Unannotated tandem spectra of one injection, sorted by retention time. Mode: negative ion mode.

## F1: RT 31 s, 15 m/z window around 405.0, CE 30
146.96 100
174.96 81
276.92 38
118.96 22
248.92 19
220.93 18
188.97 16
160.98 11
181.99 11
158.98 10
130.98 9
262.00 6
222.99 6
294.90 6

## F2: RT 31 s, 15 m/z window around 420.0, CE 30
146.96 100
174.96 85
181.99 32
130.98 20
244.00 13
366.88 12
158.98 12
118.97 10
246.03 9
262.00 9
304.91 9
164.92 9
338.89 8
220.93 8

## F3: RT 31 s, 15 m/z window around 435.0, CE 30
174.96 100
146.96 91
181.99 27
262.00 19
304.91 17
382.86 14
234.01 13
118.96 12
410.85 11
264.90 9
310.87 8
188.97 7
178.05 7
354.87 6

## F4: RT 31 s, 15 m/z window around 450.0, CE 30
146.96 100
174.96 64
181.99 33
118.97 29
212.00 25
129.19 12
110.27 12
243.99 12
158.98 11
70.99 11
119.59 11
84.95 11
120.32 10
130.59 10

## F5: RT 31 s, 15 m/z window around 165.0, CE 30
130.98 100
102.99 84
132.98 34
100.04 31
118.96 23
104.99 22
131.98 16
103.99 10
146.96 9
79.96 9
85.03 8
160.04 7
136.93 6
68.99 6

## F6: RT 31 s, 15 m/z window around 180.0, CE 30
146.96 100
118.96 67
134.06 44
178.05 38
105.96 33
61.97 17
59.01 13
114.45 11
104.76 11
79.40 10
105.60 10
84.63 10
90.45 10
122.28 9

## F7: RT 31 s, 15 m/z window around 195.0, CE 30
160.98 100
172.98 96
118.97 78
164.94 69
144.04 65
146.06 59
178.93 44
90.97 40
167.00 35
59.01 28
191.11 27
160.04 25
173.01 25
189.09 24

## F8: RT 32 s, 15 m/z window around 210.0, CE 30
79.96 100
80.96 59
132.04 33
180.96 11
92.05 5
81.95 4

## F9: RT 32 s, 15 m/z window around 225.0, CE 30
196.94 100
201.01 40
178.93 28
118.96 24
204.95 20
192.93 14
176.96 13
146.96 12
224.94 12
90.97 11
102.99 9
164.94 7
172.98 7
174.99 7

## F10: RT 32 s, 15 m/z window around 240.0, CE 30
109.04 100
81.04 32
102.99 13
204.95 11
130.98 11
91.03 9
110.03 9
152.05 8
216.97 8
67.03 7
116.07 7
176.96 7
110.04 6
188.97 5

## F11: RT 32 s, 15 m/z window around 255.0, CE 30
146.96 100
232.95 79
174.96 62
102.99 62
130.98 56
118.96 53
204.95 43
220.93 40
192.93 25
248.92 17
176.96 14
233.95 12
234.01 11
164.94 10

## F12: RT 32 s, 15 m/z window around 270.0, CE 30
146.96 100
174.96 54
118.96 30
248.92 25
220.93 15
130.98 13
158.98 9
192.93 7
160.98 6
188.97 5

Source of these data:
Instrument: Thermo Q Exactive Orbitrap
Material: small molecule standard mixes
Method: negative ion mode, C18 reversed phase
Run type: standard
Sample: pulldowngroup: standards; sample source: standards (STD); chromatography: Reversed phase; Thermo Hypersil GOLD aQ C18 (100 x 2.1mm,1.9um)
Study: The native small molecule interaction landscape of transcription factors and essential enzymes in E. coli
